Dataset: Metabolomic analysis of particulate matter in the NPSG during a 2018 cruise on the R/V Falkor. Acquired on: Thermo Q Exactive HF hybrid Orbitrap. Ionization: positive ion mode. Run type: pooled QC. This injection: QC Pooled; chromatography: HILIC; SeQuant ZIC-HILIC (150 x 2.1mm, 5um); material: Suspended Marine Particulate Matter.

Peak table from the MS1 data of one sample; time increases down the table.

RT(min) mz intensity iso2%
10.12 301.906 7.4e4 -
10.12 250.907 6.7e4 -
10.12 267.927 6.2e4 -
10.12 234.974 5.6e4 -
10.12 170.140 5.2e4 -
10.12 303.903 5.1e4 -
10.12 157.939 4.9e4 -
10.12 264.917 3.3e4 -
10.12 248.903 3.2e4 -
10.12 157.987 3.2e4 -
10.12 260.988 2.8e4 -
10.14 293.923 1.2e5 -
10.14 383.852 1.1e5 -
10.14 198.965 1.0e5 -
10.14 294.885 7.7e4 -
10.14 387.846 6.1e4 -
10.14 119.988 6.0e4 -
10.14 234.929 4.9e4 -
10.14 386.851 4.3e4 -
10.14 238.924 3.6e4 -
10.14 159.936 3.6e4 -
10.14 105.045 3.2e4 -
10.15 185.031 1.2e5 -
10.15 277.953 9.4e4 -
10.15 236.926 6.7e4 -
10.15 292.888 5.9e4 -
10.15 296.882 5.8e4 -
10.15 60.058 5.1e4 -
10.15 236.971 4.3e4 -
10.15 381.855 4.2e4 -
10.15 277.906 3.8e4 -
10.17 115.087 1.6e5 -
10.17 259.987 1.5e5 -
10.17 103.087 1.3e5 -
10.17 216.963 1.1e5 -
10.17 111.068 8.7e4 -
10.18 99.980 2.4e5 -
10.18 186.028 1.8e5 -
10.18 257.990 1.7e5 -
10.18 117.991 1.2e5 -
10.18 145.001 1.2e5 -
10.18 218.960 8.7e4 -
10.18 160.018 8.5e4 -
10.18 101.977 8.3e4 -
10.18 157.971 6.2e4 -
10.18 249.185 3.4e4 -
10.20 60.065 1.8e5 -
10.20 181.069 1.6e5 -
10.20 130.086 1.6e5 -
10.20 214.975 1.2e5 -
10.20 256.988 1.2e5 -
10.20 144.004 1.0e5 -
10.20 242.987 8.8e4 -
10.20 217.008 7.9e4 -
10.20 202.992 6.6e4 -
10.20 216.972 5.5e4 -
10.20 286.977 5.4e4 -
10.20 137.060 2.6e4 -
10.21 347.145 1.1e5 -
10.21 274.165 4.9e4 -
10.21 131.082 3.0e4 -
10.23 157.170 1.9e5 -
10.23 137.096 1.6e5 -
10.23 210.076 1.2e5 -
10.23 165.064 1.1e5 -
10.23 64.017 7.0e4 -
10.23 105.070 6.2e4 -
10.23 143.011 5.3e4 -
10.23 114.067 4.5e4 -
10.23 169.134 4.3e4 -
10.23 158.081 4.2e4 -
10.23 153.074 3.8e4 -
10.23 226.108 3.3e4 -
10.23 222.149 3.3e4 -
10.23 84.045 2.9e4 -
10.23 142.123 2.6e4 -
10.24 156.077 2.1e5 -
10.24 250.129 9.1e4 -
10.24 194.078 5.3e4 -
10.24 214.108 4.8e4 -
10.24 398.968 4.2e4 -
10.24 133.074 3.7e4 -
10.24 133.101 3.7e4 -
10.24 382.244 3.1e4 -
10.26 234.097 6.2e4 -
10.26 96.045 5.5e4 -
10.26 83.038 5.2e4 -
10.26 174.113 5.0e4 -
10.26 284.988 4.7e4 -
10.26 243.017 3.9e4 -
10.26 130.134 3.5e4 -
10.26 273.134 3.4e4 -
10.26 153.127 3.1e4 -
10.26 210.113 2.9e4 -
10.27 203.092 5.1e4 -
10.27 228.123 4.6e4 -
10.29 172.116 4.5e4 -
10.29 147.113 4.0e4 -
10.29 320.171 3.6e4 -
10.29 352.197 3.3e4 -
10.29 168.102 3.2e4 -
10.30 197.096 1.2e5 -
10.30 159.077 7.9e4 -
10.30 60.058 6.6e4 -
10.30 241.155 6.1e4 -
10.30 173.081 5.5e4 -
10.30 151.075 5.0e4 -
10.30 294.155 4.1e4 -
10.30 499.952 4.0e4 -
10.30 130.967 4.0e4 -
10.30 503.913 3.9e4 -
10.30 188.092 3.9e4 -
10.30 302.160 3.9e4 -
10.30 88.051 3.9e4 -
10.30 394.007 3.8e4 -
10.30 329.965 3.6e4 -
10.30 117.103 3.0e4 -
10.30 148.087 2.8e4 -
10.32 95.086 2.3e5 -
10.32 124.038 2.1e5 -
10.32 227.018 2.0e5 -
10.32 226.021 1.7e5 -
10.32 142.002 1.2e5 -
10.32 167.107 1.1e5 -
10.32 171.065 9.1e4 -
10.32 151.035 7.0e4 -
10.32 264.144 6.8e4 -
10.32 189.076 6.1e4 -
10.32 343.055 5.0e4 -
10.32 292.139 4.2e4 -
10.32 285.170 4.2e4 -
10.32 466.991 4.0e4 -
10.32 137.056 3.8e4 -
10.32 502.916 3.7e4 -
10.32 315.999 3.5e4 -
10.32 247.167 3.3e4 -
10.32 148.097 3.3e4 -
10.32 350.017 2.9e4 -
10.33 123.117 9.0e4 -
10.33 270.012 8.7e4 -
10.33 308.991 6.2e4 -
10.33 324.202 5.7e4 -
10.33 129.091 4.7e4 -
10.33 97.040 3.6e4 -
10.33 246.134 3.5e4 -
10.33 244.118 3.0e4 -
10.33 167.154 3.0e4 -
10.33 163.098 2.8e4 -
10.35 200.042 1.7e5 -
10.35 99.045 1.5e5 -
10.35 138.028 9.2e4 -
10.35 437.997 9.2e4 -
10.35 262.165 8.9e4 -
10.35 241.144 7.2e4 -
10.35 179.054 6.3e4 -
10.35 140.082 5.8e4 -
10.35 438.998 4.9e4 -
10.35 542.940 4.8e4 -
10.35 258.134 4.7e4 -
10.35 376.233 4.6e4 -
10.35 270.109 4.6e4 -
10.35 439.995 4.6e4 -
10.35 140.067 4.3e4 -
10.35 257.102 4.1e4 -
10.35 269.175 3.4e4 -
10.37 185.026 8.0e4 -
10.37 378.213 7.2e4 -
10.37 148.043 6.9e4 -
10.37 244.155 5.3e4 -
10.37 106.038 4.9e4 -
10.37 126.078 4.1e4 -
10.37 249.185 3.7e4 -
10.37 366.213 2.9e4 -
10.38 93.070 6.8e4 -
10.38 197.995 4.1e4 -
10.38 152.107 4.0e4 -
10.38 232.119 3.8e4 -
10.38 227.279 3.7e4 -
10.38 120.033 2.7e4 -
10.40 127.076 1.1e5 -
10.40 271.008 9.4e4 -
10.40 153.055 7.5e4 -
10.40 129.066 7.0e4 -
10.40 224.037 6.9e4 -
10.40 211.097 5.9e4 -
10.40 135.081 5.2e4 -
10.40 60.058 5.0e4 -
10.40 318.112 3.3e4 -
10.40 163.133 3.1e4 -
10.40 178.083 2.9e4 -
10.40 115.095 2.8e4 -
10.41 101.026 2.2e5 -
10.41 201.039 1.7e5 -
10.41 314.998 1.5e5 -
10.41 234.134 1.0e5 -
10.41 179.107 9.8e4 -
10.41 188.128 8.0e4 -
10.41 352.981 7.4e4 -
10.41 201.112 6.6e4 -
10.41 187.097 5.8e4 -
10.41 501.914 5.7e4 -
10.41 354.940 5.6e4 -
10.41 246.170 5.6e4 -
10.41 288.181 5.3e4 -
10.41 454.961 5.1e4 -
10.41 98.995 4.0e4 -
10.41 115.557 3.8e4 -
10.43 183.102 1.9e5 -
10.43 220.118 1.3e5 -
10.43 230.045 1.2e5 -
10.43 146.081 1.1e5 -
10.43 240.998 5.6e4 -
10.43 121.065 5.3e4 -
10.43 271.154 4.8e4 -
10.43 464.993 4.7e4 -
10.43 143.070 4.0e4 -
10.43 88.040 4.0e4 -
10.43 139.050 2.8e4 -
10.46 122.689 3.9e4 -
10.46 123.394 3.6e4 -
10.46 284.295 2.8e4 -
10.47 218.139 1.1e5 -
10.47 170.089 4.6e4 -
10.47 364.197 3.5e4 -
10.47 177.128 3.4e4 -
10.49 211.133 1.3e5 -
10.49 130.047 1.1e5 -
10.49 143.055 6.5e4 -
10.49 83.038 4.1e4 -
10.49 256.264 3.8e4 -
10.49 108.081 3.4e4 -
10.49 228.019 3.1e4 -
10.49 242.139 2.9e4 -
10.50 185.081 8.2e4 -
10.50 243.123 7.8e4 -
10.50 279.002 5.5e4 -
10.50 142.048 4.1e4 -
10.50 135.067 3.9e4 -
10.52 115.076 1.8e5 -
10.53 148.106 4.6e4 -
10.53 188.092 3.8e4 -
10.53 98.069 3.5e4 -
10.53 231.123 3.0e4 -
10.55 306.155 4.3e4 -
10.55 139.087 3.9e4 -
10.56 101.060 1.1e5 -
10.58 163.133 4.0e4 -
10.58 318.112 3.7e4 -
10.59 206.103 2.1e5 -
10.59 318.191 8.9e4 -
10.59 392.228 6.3e4 -
10.59 232.155 4.4e4 -
10.59 151.148 3.3e4 -
10.59 178.123 3.3e4 -
10.59 329.965 3.3e4 -
10.59 163.112 3.2e4 -
10.59 137.071 2.8e4 -
10.59 332.170 2.8e4 -
10.61 275.071 1.6e5 -
10.61 396.970 8.9e4 -
10.61 348.202 6.6e4 -
10.61 135.117 4.2e4 -
10.61 156.102 4.0e4 -
10.61 177.091 4.0e4 -
10.61 98.995 3.6e4 -
10.61 120.973 3.1e4 -
10.61 123.965 3.1e4 -
10.63 334.186 1.3e5 -
10.63 146.092 1.1e5 -
10.63 322.186 7.4e4 -
10.63 120.066 6.4e4 -
10.63 218.103 4.8e4 -
10.63 499.952 3.8e4 -
10.63 251.128 3.2e4 -
10.63 290.269 3.2e4 -
10.64 250.111 4.4e4 -
10.64 149.060 3.7e4 -
10.64 148.097 3.0e4 -
10.64 237.911 3.0e4 -
10.66 303.119 2.0e5 -
10.66 230.139 5.6e4 -
10.66 106.038 3.8e4 -
10.66 179.143 3.7e4 -
10.66 142.123 3.4e4 -
10.66 227.212 2.9e4 -
10.66 368.228 2.8e4 -
10.67 111.044 8.2e4 -
10.67 239.128 5.7e4 -
10.67 678.996 4.1e4 -
10.69 255.123 4.6e4 -
10.69 169.134 3.9e4 -
10.69 100.040 2.8e4 -
10.70 131.118 1.5e5 -
10.70 101.071 1.1e5 -
10.70 112.087 5.1e4 -
10.70 278.212 4.0e4 -
10.70 320.171 3.4e4 -
10.70 284.295 3.4e4 -
10.70 249.185 3.2e4 -
10.70 85.048 3.2e4 -
10.70 113.097 3.0e4 -
10.72 195.102 5.6e4 -
10.72 60.058 4.1e4 -
10.72 102.055 3.6e4 -
10.73 146.129 3.4e4 -
10.73 115.557 3.4e4 -
10.75 83.536 4.7e4 -
10.75 148.073 2.9e4 -
10.75 150.103 2.7e4 -
10.75 88.051 2.7e4 -
10.76 210.072 5.9e4 -
10.76 259.008 5.8e4 -
10.76 257.139 5.6e4 -
10.76 183.036 4.4e4 -
10.76 197.995 3.0e4 -
10.78 290.160 1.1e5 -
10.78 171.076 7.9e4 -
10.78 241.107 4.8e4 -
10.78 99.041 3.6e4 -
10.78 142.048 3.3e4 -
10.78 231.123 3.3e4 -
10.79 72.045 4.0e4 -
10.79 140.997 3.3e4 -
10.81 253.144 5.3e4 -
10.81 101.028 3.9e4 -
10.81 364.197 3.9e4 -
10.81 122.689 3.8e4 -
10.81 408.223 3.3e4 -
10.81 302.160 3.0e4 -
10.82 267.159 4.9e4 -
10.82 85.029 4.7e4 -
10.82 291.069 4.6e4 -
10.82 127.039 3.4e4 -
10.82 294.155 3.4e4 -
10.82 178.123 3.3e4 -
10.82 168.102 3.2e4 -
10.82 209.154 3.1e4 -
10.82 234.097 3.0e4 -
10.82 543.941 2.8e4 -
10.84 168.044 1.7e5 -
10.84 282.119 1.0e5 -
10.84 244.191 4.2e4 -
10.84 145.050 3.8e4 -
10.84 203.092 3.7e4 -
10.84 365.106 3.7e4 -
10.85 360.150 1.9e5 -
10.85 202.108 8.3e4 -
10.85 332.083 7.2e4 -
10.85 377.146 6.1e4 -
10.85 149.082 4.3e4 -
10.85 269.175 3.0e4 -
10.85 88.040 2.8e4 -
10.87 204.123 1.3e5 -
10.87 371.187 6.9e4 -
10.87 133.061 6.5e4 -
10.87 97.040 4.5e4 -
10.87 108.056 3.6e4 -
10.87 163.112 3.5e4 -
10.87 151.070 3.2e4 -
10.88 377.133 9.9e4 -
10.88 112.062 5.2e4 -
10.88 365.093 4.9e4 -
10.88 97.029 3.4e4 -
10.90 197.154 5.1e4 -
10.90 361.154 4.9e4 -
10.90 112.087 4.5e4 -
10.90 337.153 4.5e4 -
10.90 127.098 2.7e4 -
10.91 350.218 4.6e4 -
10.91 136.076 2.7e4 -
10.93 85.077 6.5e4 -
10.94 107.086 8.9e4 -
10.94 87.056 4.4e4 -
10.94 88.051 4.0e4 -
10.94 144.113 3.1e4 -
10.96 216.123 7.7e4 -
10.96 225.208 6.1e4 -
10.96 313.144 4.7e4 -
10.96 232.155 4.2e4 -
10.96 168.102 3.9e4 -
10.96 332.207 3.2e4 -
10.96 85.065 3.1e4 -
10.96 197.995 2.9e4 -
10.96 224.128 2.8e4 -
10.97 373.094 5.7e4 -
10.97 173.081 4.7e4 -
10.97 163.076 4.5e4 -
10.97 153.077 3.9e4 -
10.97 63.058 3.9e4 -
10.97 128.118 3.6e4 -
10.97 166.083 3.5e4 -
10.97 227.212 3.1e4 -
10.97 273.133 2.8e4 -
10.97 302.196 2.6e4 -
10.97 280.176 2.6e4 -
10.99 86.061 1.5e5 -
10.99 411.989 1.4e5 -
10.99 140.082 5.8e4 -
10.99 169.122 5.1e4 -
10.99 161.096 4.5e4 -
